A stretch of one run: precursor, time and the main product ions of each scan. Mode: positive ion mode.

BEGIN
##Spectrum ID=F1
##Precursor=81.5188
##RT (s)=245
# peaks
76.514,"36"
77.721,"14"
79.017,"100"
79.517,"10"
END

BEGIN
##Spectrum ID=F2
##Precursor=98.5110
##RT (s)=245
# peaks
77.997,"16"
87.001,"100"
88.958,"22"
END

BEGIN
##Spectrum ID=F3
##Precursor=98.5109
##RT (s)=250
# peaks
77.995,"100"
82.995,"67"
87.003,"81"
90.946,"48"
95.997,"60"
END

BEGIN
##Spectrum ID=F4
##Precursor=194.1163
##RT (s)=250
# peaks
89.061,"8"
103.039,"8"
111.983,"6"
131.083,"6"
133.024,"10"
133.064,"7"
135.047,"9"
149.011,"5"
153.973,"9"
159.079,"9"
165.004,"10"
177.017,"4"
194.115,"100"
END

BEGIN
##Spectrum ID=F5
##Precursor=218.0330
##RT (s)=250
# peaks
98.058,"27"
98.976,"100"
115.029,"29"
129.993,"32"
135.079,"31"
136.958,"34"
152.974,"29"
155.096,"36"
158.008,"39"
158.081,"36"
165.072,"32"
173.047,"32"
174.986,"36"
176.034,"48"
177.001,"84"
177.022,"57"
178.101,"31"
193.972,"34"
195.021,"48"
201.110,"35"
211.010,"55"
215.006,"34"
END

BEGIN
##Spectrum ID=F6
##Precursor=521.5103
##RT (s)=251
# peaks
136.076,"12"
150.966,"14"
161.096,"12"
173.020,"19"
270.952,"12"
293.134,"12"
328.946,"13"
339.976,"13"
361.032,"12"
371.996,"12"
416.129,"15"
451.497,"30"
480.507,"13"
489.672,"15"
498.491,"100"
501.177,"14"
501.404,"12"
507.497,"79"
508.024,"14"
516.183,"15"
516.499,"14"
517.881,"17"
END

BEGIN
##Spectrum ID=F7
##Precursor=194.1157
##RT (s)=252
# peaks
79.020,"9"
89.056,"7"
105.994,"7"
110.975,"3"
130.963,"8"
135.041,"13"
135.098,"4"
148.006,"9"
151.092,"8"
160.058,"12"
167.967,"5"
170.956,"8"
171.987,"5"
172.981,"6"
174.980,"7"
175.092,"8"
187.929,"6"
194.116,"100"
END

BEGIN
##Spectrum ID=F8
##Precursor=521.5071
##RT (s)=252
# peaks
120.079,"10"
201.126,"12"
305.029,"11"
305.207,"9"
330.978,"19"
340.725,"8"
353.968,"10"
373.087,"7"
391.708,"7"
395.481,"14"
411.138,"10"
422.761,"10"
433.938,"8"
450.849,"8"
451.099,"8"
451.926,"10"
498.491,"100"
499.210,"9"
500.180,"11"
505.499,"9"
507.495,"25"
507.990,"32"
END

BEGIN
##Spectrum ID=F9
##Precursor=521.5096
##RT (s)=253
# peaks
214.931,"6"
245.021,"8"
248.917,"9"
261.111,"6"
316.065,"6"
395.480,"10"
435.372,"8"
444.997,"13"
474.172,"7"
486.998,"11"
498.440,"8"
498.495,"100"
498.994,"23"
499.219,"8"
499.518,"12"
507.498,"86"
507.985,"7"
509.496,"10"
509.903,"8"
509.987,"7"
519.472,"8"
519.502,"11"
END

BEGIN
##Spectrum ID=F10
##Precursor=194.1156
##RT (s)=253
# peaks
89.059,"9"
109.960,"9"
133.040,"12"
135.007,"5"
135.038,"5"
136.049,"5"
145.064,"11"
147.081,"6"
148.051,"12"
149.945,"5"
151.064,"11"
165.126,"6"
170.944,"5"
174.989,"7"
175.070,"7"
177.096,"8"
185.048,"7"
191.022,"11"
194.116,"100"
END

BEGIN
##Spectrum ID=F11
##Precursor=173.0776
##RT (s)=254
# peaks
98.095,"8"
130.058,"11"
130.990,"16"
131.035,"12"
131.924,"20"
132.009,"17"
132.912,"12"
132.957,"8"
137.093,"24"
140.955,"10"
142.955,"10"
144.056,"9"
149.003,"11"
149.033,"6"
149.835,"14"
149.941,"8"
149.994,"12"
150.011,"11"
150.966,"17"
155.973,"11"
169.044,"10"
173.077,"100"
END

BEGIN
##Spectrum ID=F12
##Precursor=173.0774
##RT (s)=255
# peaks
83.078,"9"
90.973,"10"
92.966,"14"
109.969,"14"
110.972,"11"
121.012,"15"
131.932,"33"
132.925,"9"
132.957,"18"
137.966,"10"
138.046,"21"
149.022,"11"
149.940,"34"
150.011,"11"
150.042,"9"
155.974,"48"
161.065,"12"
173.077,"100"
END

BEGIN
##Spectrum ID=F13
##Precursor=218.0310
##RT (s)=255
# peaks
98.974,"24"
130.998,"30"
135.926,"27"
139.073,"29"
173.977,"31"
175.966,"39"
176.986,"25"
177.010,"58"
183.172,"33"
193.994,"69"
195.018,"100"
196.022,"41"
206.038,"42"
215.019,"31"
END

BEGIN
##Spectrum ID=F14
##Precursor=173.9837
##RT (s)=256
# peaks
104.992,"54"
114.969,"38"
128.109,"79"
131.893,"67"
131.929,"100"
132.958,"67"
139.111,"40"
140.998,"60"
149.941,"46"
150.967,"42"
153.026,"35"
171.977,"37"
173.982,"44"
END

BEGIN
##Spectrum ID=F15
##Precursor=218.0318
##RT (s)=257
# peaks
98.973,"100"
135.923,"21"
140.001,"23"
158.013,"15"
159.003,"38"
173.075,"25"
174.975,"23"
176.014,"18"
177.001,"52"
191.020,"22"
192.993,"11"
195.014,"38"
206.086,"24"
END

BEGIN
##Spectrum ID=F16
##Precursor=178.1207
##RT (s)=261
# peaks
76.022,"10"
109.064,"13"
119.043,"20"
126.996,"12"
131.003,"10"
131.085,"10"
146.993,"14"
150.011,"12"
153.934,"14"
161.076,"7"
167.063,"11"
178.123,"100"
END

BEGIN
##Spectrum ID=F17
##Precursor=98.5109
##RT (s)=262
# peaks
78.000,"27"
81.046,"25"
82.876,"33"
82.995,"25"
87.004,"100"
96.997,"28"
END

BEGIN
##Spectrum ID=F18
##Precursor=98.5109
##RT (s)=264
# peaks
87.001,"76"
95.031,"40"
96.010,"100"
97.008,"34"
END

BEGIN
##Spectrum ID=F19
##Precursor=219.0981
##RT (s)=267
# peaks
90.975,"11"
98.975,"37"
107.015,"6"
109.028,"6"
117.071,"7"
129.068,"10"
139.050,"11"
139.997,"7"
158.009,"8"
159.014,"7"
161.062,"10"
168.911,"7"
169.053,"14"
172.948,"7"
191.109,"7"
195.015,"7"
195.046,"9"
198.090,"4"
203.996,"11"
214.986,"7"
219.096,"100"
END

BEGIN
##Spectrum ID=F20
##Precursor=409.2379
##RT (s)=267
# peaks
86.092,"12"
110.071,"26"
133.089,"17"
136.079,"14"
181.108,"15"
187.139,"14"
195.118,"13"
211.098,"15"
218.928,"12"
235.032,"14"
264.998,"15"
267.976,"13"
277.819,"13"
293.015,"14"
322.184,"15"
327.133,"16"
350.031,"15"
357.985,"17"
365.866,"17"
366.419,"22"
407.388,"22"
409.233,"100"
END

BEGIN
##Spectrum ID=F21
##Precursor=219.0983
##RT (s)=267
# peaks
84.074,"5"
90.974,"7"
95.011,"7"
98.975,"22"
109.088,"8"
115.049,"6"
123.042,"7"
123.115,"6"
131.068,"7"
131.083,"8"
158.011,"6"
177.002,"10"
177.016,"9"
178.972,"6"
184.058,"6"
188.924,"8"
195.018,"11"
197.999,"8"
199.116,"8"
210.998,"7"
213.982,"6"
219.101,"100"
END

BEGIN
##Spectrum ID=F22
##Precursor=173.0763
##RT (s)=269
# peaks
90.946,"9"
108.916,"11"
110.928,"9"
120.998,"9"
130.060,"11"
130.968,"10"
130.990,"11"
131.929,"27"
132.104,"9"
132.888,"14"
132.957,"12"
133.067,"12"
133.962,"8"
142.028,"12"
148.979,"9"
149.001,"16"
149.961,"9"
150.965,"8"
155.059,"13"
155.972,"16"
164.078,"8"
173.076,"100"
END

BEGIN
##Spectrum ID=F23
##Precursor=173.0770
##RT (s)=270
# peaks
97.063,"5"
131.087,"5"
131.929,"9"
132.005,"11"
132.955,"6"
149.005,"11"
149.936,"7"
150.013,"17"
152.018,"4"
155.974,"9"
168.982,"5"
171.051,"4"
173.078,"100"
END

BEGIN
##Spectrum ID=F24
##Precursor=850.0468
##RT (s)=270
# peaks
134.042,"6"
232.924,"5"
319.091,"7"
348.998,"5"
352.281,"5"
416.717,"5"
446.209,"7"
457.187,"5"
465.974,"6"
470.701,"5"
482.903,"5"
563.325,"5"
563.966,"15"
655.966,"9"
675.978,"17"
802.458,"7"
808.001,"100"
809.019,"21"
809.997,"6"
847.270,"8"
847.893,"10"
850.042,"52"
END

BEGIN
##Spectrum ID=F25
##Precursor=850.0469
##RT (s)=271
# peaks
153.086,"6"
189.094,"6"
235.893,"5"
308.096,"5"
319.931,"9"
339.936,"5"
365.080,"6"
379.901,"5"
392.889,"5"
480.998,"5"
500.986,"5"
603.767,"6"
655.992,"5"
675.969,"6"
693.991,"5"
707.468,"5"
748.410,"5"
769.661,"5"
808.004,"100"
808.969,"5"
809.014,"19"
850.056,"48"
END

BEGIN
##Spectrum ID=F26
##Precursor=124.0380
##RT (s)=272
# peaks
79.019,"2"
80.045,"3"
113.963,"10"
124.038,"100"
END

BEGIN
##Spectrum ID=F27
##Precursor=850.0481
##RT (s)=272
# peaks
154.996,"4"
175.966,"5"
248.913,"7"
258.956,"5"
315.936,"4"
344.936,"7"
359.942,"5"
515.882,"4"
543.829,"4"
563.706,"5"
632.571,"4"
642.980,"5"
649.720,"4"
672.827,"4"
675.984,"16"
693.984,"4"
695.998,"4"
807.998,"100"
809.001,"25"
818.313,"5"
847.599,"4"
850.043,"37"
END

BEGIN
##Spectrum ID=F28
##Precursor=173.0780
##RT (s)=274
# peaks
83.004,"5"
99.003,"9"
122.016,"6"
124.016,"10"
130.938,"9"
131.928,"40"
132.889,"9"
132.961,"11"
139.018,"10"
145.097,"7"
147.111,"8"
149.002,"15"
149.940,"11"
150.010,"13"
155.977,"7"
167.008,"6"
168.969,"7"
170.065,"11"
173.074,"100"
END

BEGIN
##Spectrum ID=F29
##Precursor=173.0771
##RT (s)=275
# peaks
117.989,"18"
122.027,"14"
123.037,"12"
128.001,"10"
128.982,"5"
130.991,"23"
131.930,"16"
132.954,"22"
141.958,"11"
142.954,"11"
148.998,"12"
149.940,"10"
151.042,"15"
155.103,"15"
155.959,"11"
171.061,"14"
173.078,"100"
END

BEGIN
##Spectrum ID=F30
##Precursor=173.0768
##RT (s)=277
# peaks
90.944,"9"
111.966,"6"
113.093,"8"
128.979,"8"
130.970,"8"
131.084,"9"
131.936,"7"
131.971,"8"
132.004,"15"
132.901,"8"
132.956,"15"
145.066,"9"
149.001,"20"
149.941,"12"
155.973,"23"
162.074,"13"
165.005,"13"
165.967,"7"
167.011,"31"
168.009,"9"
169.940,"7"
173.076,"100"
END

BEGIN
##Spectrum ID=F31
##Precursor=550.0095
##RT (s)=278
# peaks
115.958,"74"
117.958,"12"
130.998,"14"
168.954,"12"
324.884,"13"
342.922,"15"
349.003,"12"
349.169,"12"
395.484,"18"
412.054,"13"
412.987,"13"
443.144,"14"
453.951,"13"
486.531,"12"
517.994,"17"
519.713,"16"
525.995,"24"
526.513,"37"
526.990,"100"
527.497,"17"
531.501,"33"
538.507,"19"
END

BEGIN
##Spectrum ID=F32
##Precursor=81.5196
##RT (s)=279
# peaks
76.513,"10"
76.664,"4"
78.978,"9"
79.017,"100"
79.068,"3"
END

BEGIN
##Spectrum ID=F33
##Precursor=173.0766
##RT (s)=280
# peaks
80.946,"5"
90.944,"12"
103.026,"10"
130.996,"7"
131.997,"17"
139.110,"7"
149.000,"9"
149.936,"30"
150.964,"9"
151.937,"7"
157.046,"11"
163.043,"14"
167.004,"5"
173.077,"100"
END

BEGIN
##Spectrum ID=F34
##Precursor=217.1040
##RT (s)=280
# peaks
98.016,"9"
98.972,"4"
134.946,"4"
135.076,"7"
136.008,"11"
139.036,"8"
150.970,"6"
155.972,"6"
158.009,"12"
158.999,"8"
162.009,"9"
167.022,"10"
167.055,"7"
173.987,"8"
176.021,"9"
192.979,"3"
193.032,"6"
197.035,"14"
212.918,"7"
217.104,"100"
END

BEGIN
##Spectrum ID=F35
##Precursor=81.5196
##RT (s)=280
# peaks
79.018,"100"
END

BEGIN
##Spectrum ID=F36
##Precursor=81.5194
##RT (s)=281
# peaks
79.017,"100"
END

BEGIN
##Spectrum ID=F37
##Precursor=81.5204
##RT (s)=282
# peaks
76.515,"25"
79.017,"100"
79.543,"5"
END

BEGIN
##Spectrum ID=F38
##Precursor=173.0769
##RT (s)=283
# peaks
103.977,"9"
130.991,"14"
131.928,"18"
131.974,"9"
132.003,"7"
132.958,"9"
135.005,"6"
137.964,"7"
143.954,"4"
149.938,"6"
149.982,"9"
150.072,"12"
150.962,"8"
151.066,"4"
154.085,"6"
154.933,"6"
159.003,"7"
167.952,"17"
170.007,"6"
173.078,"100"
END

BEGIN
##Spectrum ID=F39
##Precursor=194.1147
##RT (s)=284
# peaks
80.946,"4"
113.960,"6"
128.983,"6"
135.043,"10"
136.087,"5"
151.097,"7"
153.979,"6"
157.028,"6"
159.019,"6"
170.975,"14"
177.107,"5"
192.141,"8"
194.118,"100"
END

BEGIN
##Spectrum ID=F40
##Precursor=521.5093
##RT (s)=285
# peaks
95.007,"18"
209.772,"15"
249.925,"13"
258.976,"15"
260.839,"12"
318.207,"17"
321.927,"36"
333.357,"18"
347.948,"14"
378.895,"20"
389.770,"13"
395.473,"13"
421.419,"15"
422.783,"13"
433.941,"17"
454.933,"20"
498.487,"99"
498.570,"16"
498.988,"17"
499.259,"14"
499.495,"15"
507.494,"100"
END

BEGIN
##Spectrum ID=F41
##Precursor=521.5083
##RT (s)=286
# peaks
86.090,"6"
116.019,"9"
247.929,"6"
254.947,"6"
280.194,"6"
300.148,"8"
368.009,"6"
370.870,"6"
378.027,"7"
419.488,"7"
429.071,"7"
436.949,"6"
443.971,"8"
454.843,"6"
498.491,"100"
498.999,"9"
503.522,"8"
507.493,"33"
507.996,"10"
510.003,"9"
518.998,"7"
519.974,"6"
END

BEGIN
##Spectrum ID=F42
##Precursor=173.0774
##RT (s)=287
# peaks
98.971,"12"
113.058,"13"
113.099,"9"
115.997,"11"
130.032,"10"
131.082,"15"
131.929,"18"
131.970,"11"
132.004,"11"
139.019,"10"
139.108,"12"
149.939,"53"
149.967,"10"
156.971,"9"
170.065,"16"
173.079,"100"
END

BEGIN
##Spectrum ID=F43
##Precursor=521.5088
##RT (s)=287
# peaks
95.015,"8"
123.041,"8"
229.920,"11"
231.917,"10"
237.939,"8"
258.957,"8"
259.940,"9"
287.979,"8"
413.050,"8"
429.146,"8"
433.941,"9"
459.965,"8"
460.038,"8"
472.302,"7"
489.810,"7"
489.936,"10"
498.495,"100"
498.992,"32"
507.500,"60"
507.993,"16"
510.001,"13"
519.016,"10"
END

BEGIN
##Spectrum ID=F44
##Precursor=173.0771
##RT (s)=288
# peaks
80.870,"10"
93.066,"10"
95.086,"15"
120.066,"16"
131.030,"12"
131.925,"17"
149.941,"7"
149.961,"6"
150.942,"14"
150.969,"7"
152.063,"15"
155.975,"16"
173.076,"100"
END

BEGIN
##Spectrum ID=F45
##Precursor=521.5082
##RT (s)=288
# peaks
273.062,"7"
277.135,"7"
330.975,"9"
336.001,"12"
347.069,"7"
355.023,"8"
395.482,"15"
432.448,"7"
454.932,"7"
455.841,"7"
460.966,"8"
479.471,"7"
493.911,"7"
498.490,"93"
498.996,"25"
507.444,"8"
507.496,"100"
507.996,"11"
510.008,"20"
510.426,"7"
519.476,"7"
519.588,"9"
END

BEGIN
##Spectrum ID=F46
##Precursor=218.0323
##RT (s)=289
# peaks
84.962,"53"
88.068,"34"
98.973,"89"
114.951,"49"
133.022,"42"
134.994,"42"
135.925,"36"
140.994,"47"
159.008,"43"
165.129,"38"
166.035,"53"
172.982,"58"
173.030,"21"
176.974,"36"
177.006,"32"
183.019,"49"
196.004,"21"
197.063,"45"
200.194,"100"
201.086,"45"
205.022,"36"
210.981,"30"
END

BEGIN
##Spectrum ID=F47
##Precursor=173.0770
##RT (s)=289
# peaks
88.945,"3"
96.081,"6"
119.954,"7"
131.930,"19"
143.087,"7"
143.990,"4"
145.099,"5"
150.014,"11"
151.005,"4"
163.048,"7"
173.079,"100"
END

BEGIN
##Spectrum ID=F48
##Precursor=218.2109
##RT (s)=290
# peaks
112.987,"3"
116.986,"6"
123.118,"4"
131.000,"5"
134.957,"4"
136.933,"6"
136.960,"4"
140.003,"5"
142.996,"5"
158.009,"8"
158.997,"10"
161.055,"6"
173.976,"5"
178.057,"4"
190.166,"7"
191.052,"5"
193.012,"8"
200.202,"7"
201.202,"4"
203.943,"7"
211.969,"6"
218.210,"100"
END

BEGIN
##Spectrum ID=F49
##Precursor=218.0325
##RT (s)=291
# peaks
83.017,"42"
98.974,"45"
113.097,"39"
129.110,"51"
129.991,"33"
145.099,"45"
152.936,"34"
158.012,"39"
172.095,"37"
174.958,"28"
176.944,"30"
177.009,"100"
193.940,"27"
195.017,"75"
211.978,"46"
END

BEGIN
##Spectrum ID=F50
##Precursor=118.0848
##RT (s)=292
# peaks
98.977,"12"
100.038,"6"
118.084,"100"
END

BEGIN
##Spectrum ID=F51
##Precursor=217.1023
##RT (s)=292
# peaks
80.949,"6"
98.976,"7"
132.956,"10"
133.931,"8"
139.996,"11"
155.971,"6"
165.131,"8"
173.993,"8"
174.954,"6"
174.990,"11"
176.019,"9"
176.949,"8"
176.997,"6"
190.897,"5"
191.973,"9"
192.950,"7"
194.980,"5"
195.005,"10"
197.014,"10"
213.142,"7"
215.092,"10"
217.105,"100"
END

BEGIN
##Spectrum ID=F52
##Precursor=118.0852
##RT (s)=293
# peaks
98.974,"11"
118.085,"100"
END

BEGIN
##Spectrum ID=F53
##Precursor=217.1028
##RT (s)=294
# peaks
94.073,"6"
116.972,"11"
117.952,"7"
118.917,"13"
129.069,"12"
131.971,"9"
140.990,"7"
151.967,"6"
155.991,"16"
158.013,"15"
170.969,"14"
173.985,"9"
176.975,"5"
177.022,"11"
181.026,"15"
189.134,"12"
195.021,"9"
199.195,"8"
217.103,"100"
END

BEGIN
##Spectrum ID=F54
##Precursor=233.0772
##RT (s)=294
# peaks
116.059,"9"
124.014,"5"
132.958,"5"
145.015,"7"
173.077,"3"
184.925,"8"
190.059,"7"
192.021,"7"
196.989,"8"
210.016,"8"
214.178,"6"
233.076,"100"
END

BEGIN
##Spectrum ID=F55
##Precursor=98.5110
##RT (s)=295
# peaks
87.004,"100"
88.022,"32"
90.944,"17"
95.026,"24"
96.007,"24"
END

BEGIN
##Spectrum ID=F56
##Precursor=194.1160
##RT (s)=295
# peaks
84.962,"17"
85.060,"14"
98.058,"15"
109.933,"11"
109.956,"13"
135.043,"19"
136.084,"8"
146.976,"14"
151.931,"11"
153.982,"15"
156.050,"10"
158.993,"8"
171.990,"11"
172.099,"13"
176.972,"10"
177.106,"14"
189.043,"5"
191.003,"15"
194.115,"100"
END

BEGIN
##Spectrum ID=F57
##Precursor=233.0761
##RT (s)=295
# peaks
120.075,"13"
144.997,"8"
154.041,"7"
160.991,"11"
163.024,"5"
170.956,"8"
191.023,"8"
193.066,"9"
193.995,"11"
200.101,"10"
212.097,"9"
215.035,"6"
216.893,"10"
217.123,"8"
229.997,"19"
233.079,"100"
END

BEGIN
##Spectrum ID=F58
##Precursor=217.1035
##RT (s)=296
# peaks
84.079,"11"
93.070,"8"
99.978,"9"
102.979,"11"
109.061,"8"
116.986,"24"
119.082,"12"
142.946,"13"
148.988,"8"
152.003,"14"
154.059,"14"
155.970,"9"
173.087,"12"
173.983,"8"
174.998,"13"
176.025,"16"
176.999,"11"
192.030,"12"
203.942,"9"
210.854,"8"
212.996,"9"
217.102,"100"
END

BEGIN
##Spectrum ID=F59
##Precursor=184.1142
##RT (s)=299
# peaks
77.003,"17"
81.069,"10"
93.039,"16"
97.967,"11"
98.974,"9"
100.976,"14"
121.030,"15"
127.090,"13"
141.959,"21"
143.088,"26"
144.021,"19"
144.089,"10"
159.969,"36"
161.096,"41"
161.972,"15"
162.008,"15"
162.095,"12"
164.077,"15"
166.976,"22"
178.976,"13"
179.101,"13"
184.115,"100"
END

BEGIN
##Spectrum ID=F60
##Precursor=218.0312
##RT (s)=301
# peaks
84.962,"77"
91.054,"62"
98.988,"75"
102.967,"62"
105.068,"45"
116.975,"48"
121.988,"55"
122.991,"67"
127.972,"75"
130.033,"80"
158.011,"75"
171.945,"77"
173.086,"70"
175.955,"57"
193.008,"100"
194.917,"35"
195.026,"97"
END

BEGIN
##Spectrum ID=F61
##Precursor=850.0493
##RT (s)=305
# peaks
231.076,"4"
232.913,"4"
235.103,"5"
243.945,"4"
247.929,"4"
337.928,"3"
350.964,"3"
446.437,"4"
485.998,"3"
509.124,"4"
512.183,"3"
521.111,"3"
544.965,"4"
563.966,"5"
675.978,"3"
694.014,"3"
702.745,"3"
807.926,"5"
808.002,"100"
809.004,"12"
838.368,"3"
850.054,"29"
END

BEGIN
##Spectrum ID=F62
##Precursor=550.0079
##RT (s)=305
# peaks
115.958,"14"
134.977,"15"
187.100,"16"
374.886,"17"
375.967,"15"
377.945,"15"
418.763,"15"
473.909,"16"
473.957,"17"
477.073,"20"
484.942,"16"
488.969,"15"
497.499,"25"
519.488,"26"
526.507,"62"
526.997,"100"
527.494,"72"
528.012,"18"
528.509,"17"
531.506,"39"
538.496,"26"
542.550,"15"
END

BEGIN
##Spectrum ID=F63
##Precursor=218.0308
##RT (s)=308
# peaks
98.972,"100"
112.989,"34"
129.067,"31"
135.004,"64"
141.967,"43"
155.104,"31"
156.045,"55"
158.918,"40"
159.006,"95"
159.083,"40"
166.057,"29"
172.113,"55"
176.973,"48"
177.002,"95"
195.026,"41"
202.023,"36"
205.075,"52"
END

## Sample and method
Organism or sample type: Mus musculus
Mass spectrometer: Bruker impact HD (Q-TOF)
Time: embryonic day 15.5
Study: Maternal and fetal metabolites during MIA (mosue) E15.5
Repository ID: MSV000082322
